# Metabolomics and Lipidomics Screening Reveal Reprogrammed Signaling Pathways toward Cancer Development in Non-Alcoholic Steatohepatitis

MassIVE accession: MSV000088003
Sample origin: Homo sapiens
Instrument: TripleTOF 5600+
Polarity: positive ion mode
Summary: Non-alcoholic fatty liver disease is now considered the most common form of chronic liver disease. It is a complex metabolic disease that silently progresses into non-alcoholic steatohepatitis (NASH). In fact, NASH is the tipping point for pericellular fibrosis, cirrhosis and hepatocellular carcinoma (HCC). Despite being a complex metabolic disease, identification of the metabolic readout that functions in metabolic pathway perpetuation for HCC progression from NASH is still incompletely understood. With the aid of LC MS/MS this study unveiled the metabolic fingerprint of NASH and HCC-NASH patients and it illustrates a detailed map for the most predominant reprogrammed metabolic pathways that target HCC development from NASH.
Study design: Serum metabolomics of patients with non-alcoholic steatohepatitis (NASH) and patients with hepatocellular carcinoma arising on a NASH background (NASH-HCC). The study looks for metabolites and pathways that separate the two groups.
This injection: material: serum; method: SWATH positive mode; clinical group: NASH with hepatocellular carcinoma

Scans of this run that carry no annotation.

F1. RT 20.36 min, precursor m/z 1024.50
intense [50-100%]: 543.3103,1003.5666,1008.8655,1009.5420,1010.6970,1019.5758
moderate [10-50%]: 1003.0835,1011.6790,1012.6329,1013.4682

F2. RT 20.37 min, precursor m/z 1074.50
intense [50-100%]: 1051.6466,1052.0205,1055.6884,1057.7477,1063.5797,1067.5457,1069.6116,1074.4984
moderate [10-50%]: 1053.5927,1057.6299

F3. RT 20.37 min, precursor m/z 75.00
intense [50-100%]: 59.0505
moderate [10-50%]: 53.0016,61.0318,69.0449
faint [0-10%]: 51.0226,52.0182,60.0461,68.0471,70.0658,72.0813

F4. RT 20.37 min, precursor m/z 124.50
intense [50-100%]: 58.0652,59.0493,118.0868
moderate [10-50%]: 59.0720,65.0379,72.0829,73.0644,93.0589,121.0271,122.0306

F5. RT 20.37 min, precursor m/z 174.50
intense [50-100%]: 158.1546
moderate [10-50%]: 73.0644,102.0923,121.1019,135.1055,149.0244,156.0845,158.0981,159.1584,162.1174

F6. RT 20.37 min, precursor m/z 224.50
intense [50-100%]: 149.0251,205.1590
moderate [10-50%]: 119.0847,121.1011,159.0679,177.0560,203.1417,206.1624,215.1353,217.1095

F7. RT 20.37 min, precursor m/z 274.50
intense [50-100%]: 149.0240
moderate [10-50%]: 269.2470
faint [0-10%]: 121.0295,135.1175,150.0267,205.0839,219.2121,237.2225,256.2983,270.2785

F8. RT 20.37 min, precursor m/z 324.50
intense [50-100%]: 269.2452
moderate [10-50%]: 129.0183,139.0028,185.0801,237.2176,263.2350,270.2488,281.2447,304.2983,309.2335

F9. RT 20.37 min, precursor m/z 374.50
intense [50-100%]: 149.0231,185.0791,195.1233
moderate [10-50%]: 129.0180,259.1573,333.2837,335.2949,357.2810,361.2212,363.3102

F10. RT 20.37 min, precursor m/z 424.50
intense [50-100%]: 129.0177,139.0021,157.0132,185.0807,259.1543,329.1601
moderate [10-50%]: 217.0348,273.0971,361.2224,403.2347

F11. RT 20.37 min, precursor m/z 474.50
intense [50-100%]: 429.3361,431.3497,447.3490,465.3534,467.3721
moderate [10-50%]: 105.0687,389.3380,411.3230,449.3634,463.3406

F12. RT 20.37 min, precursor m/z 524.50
intense [50-100%]: 489.2263,503.3164,505.3335,507.3660
moderate [10-50%]: 281.0512,490.2312,504.3193,508.3719,509.3775,510.3951

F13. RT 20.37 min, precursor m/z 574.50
intense [50-100%]: 550.6307
moderate [10-50%]: 403.1424,517.3875,519.4022,551.3837,551.6299,556.4351,557.3623,559.3929,571.3428

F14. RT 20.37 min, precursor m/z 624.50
intense [50-100%]: 355.0731,600.4641,610.1853,611.1807,621.4010
moderate [10-50%]: 601.4650,609.4648,612.1871,616.1790,622.4014

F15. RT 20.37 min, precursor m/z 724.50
intense [50-100%]: 184.0732,703.5780
moderate [10-50%]: 704.5837,705.5699,709.4529,713.4997,714.5295
faint [0-10%]: 425.2152,702.5410,715.5240

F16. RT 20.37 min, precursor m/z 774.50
intense [50-100%]: 184.0740,755.5989,756.5595,758.2180,758.5650,760.2091,760.5557,761.5679,767.5054,768.5060

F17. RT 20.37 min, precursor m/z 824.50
intense [50-100%]: 441.1873
moderate [10-50%]: 425.2142,426.2168,442.1908,443.1864
faint [0-10%]: 403.2326,444.1907,802.6107,804.5792,813.5394

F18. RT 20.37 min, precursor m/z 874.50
intense [50-100%]: 425.2155,487.3342,599.4988,603.5400,627.5292,853.5314,854.5670,856.5295,859.5244,869.4935

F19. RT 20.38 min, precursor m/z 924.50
intense [50-100%]: 527.1805
moderate [10-50%]: 441.1817,489.2387,528.1884,627.5338,870.2532,904.5850,906.6637,919.5580,922.6665

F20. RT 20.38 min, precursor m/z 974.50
intense [50-100%]: 951.5458,955.6138,957.5786,958.1293,959.4949,963.5385,965.5217,967.5892
moderate [10-50%]: 741.5499,951.6533

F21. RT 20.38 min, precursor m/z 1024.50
intense [50-100%]: 551.2032,1001.6488,1004.5905,1008.6508,1017.5363,1019.9009
moderate [10-50%]: 527.1716,1003.3787,1005.5823,1022.6857

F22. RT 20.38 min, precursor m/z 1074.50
intense [50-100%]: 1054.6219,1058.9146,1059.6340,1063.5114
moderate [10-50%]: 1051.5404,1052.8923,1054.7568,1055.5468,1067.7081,1070.6857

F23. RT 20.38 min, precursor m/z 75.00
intense [50-100%]: 59.0490
moderate [10-50%]: 53.0021,60.0474,61.0275,69.0426
faint [0-10%]: 53.0374,54.0040,55.0531,72.0447,73.0656

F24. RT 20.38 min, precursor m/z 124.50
intense [50-100%]: 58.0648,59.0481,118.0844
moderate [10-50%]: 59.0718,65.0387,72.0796,73.0631,114.0916,121.0259,122.0993

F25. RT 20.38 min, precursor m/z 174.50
intense [50-100%]: 149.0245,158.1544
moderate [10-50%]: 102.0924,112.8972,117.0668,135.0453,135.1029,162.1155,163.1268,172.1087

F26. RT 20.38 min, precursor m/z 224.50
intense [50-100%]: 149.0243,205.1591
moderate [10-50%]: 93.0700,117.0703,121.1031,133.1036,159.0643,206.1616,217.1090,220.1844

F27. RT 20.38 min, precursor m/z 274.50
intense [50-100%]: 149.0225
moderate [10-50%]: 150.0251,219.2094,237.2186,269.2458
faint [0-10%]: 57.0692,135.1149,205.0835,256.2981,270.2710

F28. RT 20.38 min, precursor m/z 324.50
intense [50-100%]: 269.2500
moderate [10-50%]: 129.0166,139.0013,185.0823,219.2121,237.2236,270.2520,281.2490,304.3044,309.2388

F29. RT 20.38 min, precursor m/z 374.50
intense [50-100%]: 129.0188,149.0246,185.0819,195.1237,357.2781,363.3132
moderate [10-50%]: 259.1568,267.0015,333.2813,355.0702

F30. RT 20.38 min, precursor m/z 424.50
intense [50-100%]: 129.0165,185.0793
moderate [10-50%]: 139.0012,157.0124,186.0829,213.0750,217.0334,259.1523,273.0963,329.1586

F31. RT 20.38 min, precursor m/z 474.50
intense [50-100%]: 429.3370,447.3486,465.3596
moderate [10-50%]: 411.3275,431.3468,448.3482,449.3607,463.3439,466.3635,467.3682

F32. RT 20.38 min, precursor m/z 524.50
intense [50-100%]: 489.2255,490.2283,503.3145,507.3619
moderate [10-50%]: 105.0690,249.1116,281.0492,504.3194,505.3285,508.3729

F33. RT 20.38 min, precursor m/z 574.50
intense [50-100%]: 550.6283,551.6340
moderate [10-50%]: 521.4134,556.4395,557.3750,561.3080,562.3198,563.3292,565.3554,571.3347

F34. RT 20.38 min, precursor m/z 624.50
intense [50-100%]: 600.4634,610.1871,621.4010
moderate [10-50%]: 355.0716,601.4653,605.3655,605.4352,611.1883,613.1930,616.1807

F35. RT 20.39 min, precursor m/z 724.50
intense [50-100%]: 184.0728,703.5716
moderate [10-50%]: 425.2140,441.1892,704.5755,705.5701,709.4523,713.5007,714.5295
faint [0-10%]: 702.5411

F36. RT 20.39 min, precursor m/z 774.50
intense [50-100%]: 184.0720,758.2043,758.5626,767.5140,768.4901
moderate [10-50%]: 298.3459,759.2171,760.2132,766.5299,770.5353

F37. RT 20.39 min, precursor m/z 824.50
intense [50-100%]: 425.2144,441.1877
moderate [10-50%]: 426.2194,442.1928,443.1859
faint [0-10%]: 184.0724,403.2339,427.2204,804.5853,822.5740

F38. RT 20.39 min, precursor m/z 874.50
intense [50-100%]: 441.1961,487.3405,599.5071,603.5346,604.5371,855.5607,859.5476,861.5978,863.5340,874.4910

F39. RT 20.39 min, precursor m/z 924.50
intense [50-100%]: 527.1887
moderate [10-50%]: 489.2277,503.3329,528.1846,627.5414,900.5615,901.5272,901.5983,908.2501,909.5155

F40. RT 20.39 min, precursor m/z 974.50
intense [50-100%]: 950.7316,952.7318,966.6527
moderate [10-50%]: 506.2483,557.3863,826.2734,958.1432,960.4789,962.1075,964.6719

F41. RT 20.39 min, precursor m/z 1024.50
intense [50-100%]: 527.1835,1007.7366,1014.5894
moderate [10-50%]: 528.1902,1003.0529,1006.9234,1009.6756,1010.5184,1010.6801,1016.5900

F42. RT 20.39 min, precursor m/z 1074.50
intense [50-100%]: 1051.4807,1052.5756,1053.5012,1053.5785,1054.4548,1054.6420,1062.5914,1063.7533,1068.5931,1070.8112

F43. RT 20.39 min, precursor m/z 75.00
intense [50-100%]: 59.0487
moderate [10-50%]: 53.0007,61.0279,69.0425
faint [0-10%]: 53.0398,55.0538,58.0613,60.0481,60.0757,65.0385

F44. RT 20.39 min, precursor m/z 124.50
intense [50-100%]: 58.0644,59.0485,65.0377,73.0641,118.0852
moderate [10-50%]: 77.0387,108.0790,114.0908,121.0286,122.0948

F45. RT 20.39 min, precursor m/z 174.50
intense [50-100%]: 158.1541
moderate [10-50%]: 77.0375,102.0908,123.0791,135.0446,149.0241,158.0954,159.1583,162.1097,172.1045

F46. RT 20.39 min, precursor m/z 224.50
intense [50-100%]: 149.0231,205.1575
moderate [10-50%]: 91.0543,135.1196,159.0642,177.1276,206.1591,217.1060,219.1759,220.1810

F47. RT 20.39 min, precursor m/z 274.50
intense [50-100%]: 149.0229
moderate [10-50%]: 219.2099,237.2192,269.2458
faint [0-10%]: 121.1004,135.1154,150.0271,205.0846,256.2979,270.2640

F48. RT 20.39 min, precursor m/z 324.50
intense [50-100%]: 269.2497
moderate [10-50%]: 129.0194,139.0022,157.0147,185.0825,237.2249,270.2538,304.3004,309.2456,319.3043

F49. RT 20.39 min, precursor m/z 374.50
intense [50-100%]: 129.0193,149.0243,185.0814,195.1238,259.1558,333.2806,357.2784,363.3138
moderate [10-50%]: 355.2696,369.1736

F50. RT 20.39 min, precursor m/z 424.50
intense [50-100%]: 129.0167,185.0796
moderate [10-50%]: 139.0013,157.0128,217.0346,259.1532,273.0967,329.1593,361.2236,403.2330

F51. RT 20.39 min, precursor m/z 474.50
intense [50-100%]: 105.0684,429.3343,431.3485,447.3440,465.3558
moderate [10-50%]: 411.3250,449.3569,463.3390,467.3690,468.3805

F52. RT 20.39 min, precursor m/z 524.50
intense [50-100%]: 489.2249,490.2287,503.3153
moderate [10-50%]: 105.0685,249.1112,281.0486,369.1697,504.3156,505.3255,507.3588

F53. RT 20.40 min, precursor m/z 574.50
intense [50-100%]: 550.6325,551.6329,556.4436
moderate [10-50%]: 517.3848,553.4067,557.3734,559.3875,561.4062,565.3516,571.3420

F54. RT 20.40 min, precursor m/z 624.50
intense [50-100%]: 355.0713,605.4051,610.1876,611.1860,621.4026
moderate [10-50%]: 600.4689,609.4602,612.1848,617.3774,622.4026

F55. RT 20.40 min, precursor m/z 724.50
intense [50-100%]: 184.0728,703.5723,704.5741
moderate [10-50%]: 702.5459,705.5784,709.4359,713.4937,714.5074
faint [0-10%]: 425.2131,715.4839

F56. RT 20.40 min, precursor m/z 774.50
intense [50-100%]: 184.0745,425.2213,441.1895,753.4884,754.5093,756.5571,758.2219,759.2186,766.5053,767.4981

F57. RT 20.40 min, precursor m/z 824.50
intense [50-100%]: 441.1886,442.1959
moderate [10-50%]: 425.2143,443.1916
faint [0-10%]: 184.0748,329.1621,403.2304,426.2196,444.1895,811.5421

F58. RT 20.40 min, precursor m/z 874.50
intense [50-100%]: 425.2055,441.1878,487.3403,489.3544,577.5093,603.5339,627.5338,855.5488,859.5341,869.5324

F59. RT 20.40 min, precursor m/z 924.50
intense [50-100%]: 527.1813
moderate [10-50%]: 441.1852,489.2249,503.3156,528.1818,529.1731,627.5335,921.9919
faint [0-10%]: 628.5311,901.5256

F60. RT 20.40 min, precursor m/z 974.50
intense [50-100%]: 489.2209,506.2447,957.5818,962.6085,962.8861,965.5054
moderate [10-50%]: 952.5940,959.5775,960.1606,968.6912

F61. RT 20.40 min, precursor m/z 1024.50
intense [50-100%]: 527.1799
moderate [10-50%]: 528.1843,625.4510,1002.7102,1012.7864,1013.5930,1015.4239,1016.3940,1018.9259,1020.7352

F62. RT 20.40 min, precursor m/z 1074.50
intense [50-100%]: 1058.5819,1060.6747,1067.6478,1072.6743
moderate [10-50%]: 1016.8904,1058.2665,1065.2682,1071.6384,1071.8234,1072.9287

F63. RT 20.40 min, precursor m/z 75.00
intense [50-100%]: 59.0486
moderate [10-50%]: 53.0022,53.0388,60.0511,61.0267,69.0432
faint [0-10%]: 61.0404,65.0400,68.9957,72.0801

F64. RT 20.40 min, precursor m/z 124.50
intense [50-100%]: 58.0652,59.0484,65.0385,118.0861
moderate [10-50%]: 72.0793,73.0645,91.0541,119.0874,121.0296,122.0949

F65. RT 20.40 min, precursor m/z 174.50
intense [50-100%]: 158.1525
moderate [10-50%]: 65.0378,102.0889,105.0698,135.0426,135.1047,149.0225,157.0850,159.1568,162.1073

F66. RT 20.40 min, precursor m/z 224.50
intense [50-100%]: 149.0222,205.1571
moderate [10-50%]: 121.0271,137.0971,145.1026,159.0629,163.1469,207.1675,217.1067,220.1839

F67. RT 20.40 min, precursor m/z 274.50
intense [50-100%]: 149.0216
moderate [10-50%]: 150.0255,219.2096,237.2206,269.2461
faint [0-10%]: 121.0999,135.1161,205.0843,256.2974,270.2620

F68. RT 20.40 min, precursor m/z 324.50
intense [50-100%]: 269.2500
moderate [10-50%]: 129.0188,139.0034,185.0837,219.2123,237.2220,281.2504,304.2997,309.2428,319.3031

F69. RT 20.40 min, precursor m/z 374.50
intense [50-100%]: 129.0180,149.0221,185.0806
moderate [10-50%]: 133.0880,195.1218,259.1561,333.2813,343.2645,357.2786,363.3026

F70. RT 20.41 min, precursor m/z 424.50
intense [50-100%]: 129.0168,185.0804
moderate [10-50%]: 139.0018,157.0129,186.0837,217.0344,259.1542,273.0970,329.1602,361.2223

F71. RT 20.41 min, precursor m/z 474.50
intense [50-100%]: 105.0700,429.3384,447.3505,465.3616
moderate [10-50%]: 411.3295,415.3387,431.3500,449.3631,466.3641,467.3713

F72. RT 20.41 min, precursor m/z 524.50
intense [50-100%]: 489.2271,490.2308,503.3158
moderate [10-50%]: 105.0702,249.1127,369.1714,501.3956,505.3405,507.3607,508.3731

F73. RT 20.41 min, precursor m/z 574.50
intense [50-100%]: 550.6274,556.4390,557.3653
moderate [10-50%]: 517.3856,521.4160,551.3646,551.6288,557.4445,559.3932,571.3417

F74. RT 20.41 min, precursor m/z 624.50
intense [50-100%]: 355.0697,600.4664,610.1816,621.4033,622.4013
moderate [10-50%]: 601.4648,609.4606,611.1836,612.1833,616.1721

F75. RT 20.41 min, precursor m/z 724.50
intense [50-100%]: 184.0735,703.5775
moderate [10-50%]: 425.2135,441.1858,704.5826,705.5855,715.5189
faint [0-10%]: 702.5434,713.5066,714.5134

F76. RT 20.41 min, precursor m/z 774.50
intense [50-100%]: 184.0747,284.3327,298.3510,425.2153,441.1911,758.2155,759.2212,762.6038,767.5148,768.5021

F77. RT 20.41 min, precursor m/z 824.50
intense [50-100%]: 441.1902
moderate [10-50%]: 425.2155,442.1962,443.1929
faint [0-10%]: 184.0732,329.1629,403.2323,426.2177,444.1927,811.5349

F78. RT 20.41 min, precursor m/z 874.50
intense [50-100%]: 425.2108,441.1836,453.1988,599.5018,853.5414,854.5753,855.5530,856.5538,864.5067,868.5941

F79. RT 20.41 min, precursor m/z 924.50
intense [50-100%]: 527.1796
moderate [10-50%]: 441.1949,489.2256,528.1835,529.1898,627.5349,909.5405
faint [0-10%]: 503.3072,901.5492,904.5483

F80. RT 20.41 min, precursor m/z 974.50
intense [50-100%]: 489.2286,506.2512,958.1572,966.6718
moderate [10-50%]: 507.3808,948.5151,950.5968,958.7027,959.5617,960.6628

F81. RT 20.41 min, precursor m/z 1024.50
intense [50-100%]: 527.1824
moderate [10-50%]: 528.1870,741.5042,1001.6042,1008.8797,1011.6951,1016.6580,1018.5573,1019.7042,1020.6437

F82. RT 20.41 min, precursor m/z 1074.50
intense [50-100%]: 1052.6539,1053.5874,1056.6017,1057.7020,1059.7346,1062.5889,1067.2599,1067.6300,1069.6188,1070.6456

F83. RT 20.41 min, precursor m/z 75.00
intense [50-100%]: 59.0502
moderate [10-50%]: 53.0027,69.0459
faint [0-10%]: 50.0158,53.0373,60.0479,60.0809,61.0293,63.0223,70.0665

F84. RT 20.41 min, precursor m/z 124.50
intense [50-100%]: 58.0657,59.0502,118.0872
moderate [10-50%]: 59.0748,65.0385,73.0655,77.0388,108.0801,121.0269,122.0983

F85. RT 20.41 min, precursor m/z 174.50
intense [50-100%]: 158.1554
moderate [10-50%]: 102.0913,105.0716,133.0683,135.0451,149.0240,158.0984,159.1573,163.0387,163.1253

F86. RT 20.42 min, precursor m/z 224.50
intense [50-100%]: 149.0221,205.1584
moderate [10-50%]: 81.0698,140.9984,145.0989,159.0648,177.0583,207.1633,219.1785,220.1846

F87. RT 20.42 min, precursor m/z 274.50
intense [50-100%]: 149.0232
moderate [10-50%]: 150.0271,219.2115,237.2221,269.2496
faint [0-10%]: 57.0692,121.1012,135.1173,205.0872,270.2689

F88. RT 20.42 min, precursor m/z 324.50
intense [50-100%]: 269.2470
moderate [10-50%]: 129.0189,139.0017,185.0814,219.2104,237.2214,270.2493,304.3007,309.2344,319.2990

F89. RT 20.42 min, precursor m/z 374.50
intense [50-100%]: 129.0173,149.0232,185.0794
moderate [10-50%]: 195.1208,259.1519,333.2770,341.2650,355.0793,357.2787,363.3048

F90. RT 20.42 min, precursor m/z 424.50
intense [50-100%]: 129.0166,185.0797,186.0833
moderate [10-50%]: 139.0011,157.0126,217.0347,259.1538,273.0968,329.1587,361.2219

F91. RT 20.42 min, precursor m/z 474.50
intense [50-100%]: 105.0699,411.3268,429.3368,447.3481,465.3559
moderate [10-50%]: 431.3513,433.3352,448.3494,463.3380,467.3708

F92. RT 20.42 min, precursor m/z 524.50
intense [50-100%]: 489.2284,503.3165
moderate [10-50%]: 105.0706,249.1134,369.1728,490.2310,501.3953,504.3190,505.3311,507.3644

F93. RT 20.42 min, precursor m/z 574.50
intense [50-100%]: 550.6275,551.6282,556.4361,557.3650
moderate [10-50%]: 517.3842,519.4016,553.4105,557.4441,558.3606,559.3831

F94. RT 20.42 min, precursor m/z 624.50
intense [50-100%]: 355.0671,600.4664,610.1844,611.1824,621.3973
moderate [10-50%]: 605.3697,612.1714,613.1987,616.1729,622.3998

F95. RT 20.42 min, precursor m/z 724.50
intense [50-100%]: 184.0738,703.5756
moderate [10-50%]: 704.5764,705.5829,713.4973,714.5164,715.5311
faint [0-10%]: 425.2187,701.5533,709.4602

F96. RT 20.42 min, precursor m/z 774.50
intense [50-100%]: 184.0734,284.3316,298.3496,425.2153,441.1916,758.2289,758.5606,759.5689,767.5236,768.5280

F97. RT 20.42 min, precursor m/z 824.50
intense [50-100%]: 441.1872,442.1899
moderate [10-50%]: 425.2137,443.1873
faint [0-10%]: 184.0720,403.2262,426.2184,804.5594,806.5619,811.5095

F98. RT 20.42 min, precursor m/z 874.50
intense [50-100%]: 487.3380,599.5051,603.5330,853.5385,855.5381,856.5559,857.5593,860.5073,861.5378,863.5883

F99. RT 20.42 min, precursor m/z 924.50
intense [50-100%]: 527.1816
moderate [10-50%]: 441.1891,489.2289,528.1841,529.1791,627.5400
faint [0-10%]: 505.3424,506.2501,903.3883,907.2841

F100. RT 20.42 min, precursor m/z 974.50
intense [50-100%]: 489.2285,970.5492
moderate [10-50%]: 487.3386,490.2235,506.2589,563.2526,960.1415,962.6406,964.1311,968.6086

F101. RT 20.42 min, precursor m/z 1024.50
intense [50-100%]: 527.1787
moderate [10-50%]: 528.1826,543.2781,1005.0527,1011.5877,1016.4656,1017.6048,1020.7245,1021.0633,1022.7114

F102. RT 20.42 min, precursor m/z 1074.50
intense [50-100%]: 549.4098,1050.6516,1051.6697,1053.6614,1054.7374,1055.5327,1063.7493,1069.5930,1072.6079
moderate [10-50%]: 1052.8448

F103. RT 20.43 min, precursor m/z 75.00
intense [50-100%]: 59.0501
moderate [10-50%]: 53.0038,69.0449
faint [0-10%]: 53.0386,54.0032,55.0547,60.0506,60.0824,61.0282,70.0660

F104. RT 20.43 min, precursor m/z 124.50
intense [50-100%]: 58.0651,59.0497,118.0862
moderate [10-50%]: 59.0731,65.0390,73.0659,77.0395,114.0913,121.0280,122.0976

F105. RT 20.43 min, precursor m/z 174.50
intense [50-100%]: 158.1548
moderate [10-50%]: 102.0915,135.0446,135.0981,149.0237,157.0797,162.1161,170.0983,172.1074
faint [0-10%]: 91.0534

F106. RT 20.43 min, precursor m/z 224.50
intense [50-100%]: 149.0254,205.1607
moderate [10-50%]: 95.0870,145.1046,159.0662,161.1350,177.0553,207.1701,217.1055,220.1857

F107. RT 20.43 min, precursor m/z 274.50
intense [50-100%]: 149.0239
moderate [10-50%]: 150.0271,219.2110,237.2215,269.2498
faint [0-10%]: 121.1019,135.1174,205.0878,256.3007,270.2702

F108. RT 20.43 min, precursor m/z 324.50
intense [50-100%]: 269.2480
moderate [10-50%]: 129.0181,185.0789,219.2130,237.2221,270.2487,301.1414,304.3012,309.2408,319.2910

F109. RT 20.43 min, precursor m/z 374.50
intense [50-100%]: 129.0159,149.0208,185.0795
moderate [10-50%]: 195.1228,259.1555,333.2774,355.0697,357.2782,360.3576,363.3081

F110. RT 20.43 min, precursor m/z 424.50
intense [50-100%]: 129.0164,185.0794
moderate [10-50%]: 139.0011,157.0112,186.0849,213.0748,217.0329,259.1520,273.0950,329.1568

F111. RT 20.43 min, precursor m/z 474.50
intense [50-100%]: 105.0686,429.3347,431.3476,433.3559,447.3465,465.3556
moderate [10-50%]: 411.3242,415.3312,466.3537,467.3669

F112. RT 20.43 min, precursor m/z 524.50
intense [50-100%]: 489.2273,490.2310,503.3151
moderate [10-50%]: 105.0702,249.1136,369.1685,501.3959,504.3182,505.3311,507.3611

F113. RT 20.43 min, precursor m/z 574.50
intense [50-100%]: 550.6252,556.4404,557.3660
moderate [10-50%]: 517.3861,539.4100,551.3775,551.6298,558.3652,561.3674,571.3343

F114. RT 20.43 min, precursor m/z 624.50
intense [50-100%]: 355.0723,610.1762,621.3973
moderate [10-50%]: 600.4645,605.4275,609.4656,611.1821,612.1819,616.1772,622.3970

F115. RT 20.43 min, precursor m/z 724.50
intense [50-100%]: 184.0741,703.5772,704.5784
moderate [10-50%]: 705.5820,713.5090,714.5184
faint [0-10%]: 701.5546,702.5422,709.4475,715.5458

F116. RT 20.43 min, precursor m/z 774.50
intense [50-100%]: 184.0726,284.3306,298.3444,425.2167,441.1880,758.2197,760.2235,768.4968
moderate [10-50%]: 759.2192,760.5507

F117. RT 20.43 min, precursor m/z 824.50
intense [50-100%]: 425.2122,441.1867
moderate [10-50%]: 426.2164,442.1932,443.1865
faint [0-10%]: 184.0749,403.2287,427.2188,444.1920,803.6334

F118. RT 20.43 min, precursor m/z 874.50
intense [50-100%]: 425.2081,627.5414,855.5522
moderate [10-50%]: 487.3336,489.3570,577.5211,599.5095,603.5369,856.5372,869.5094
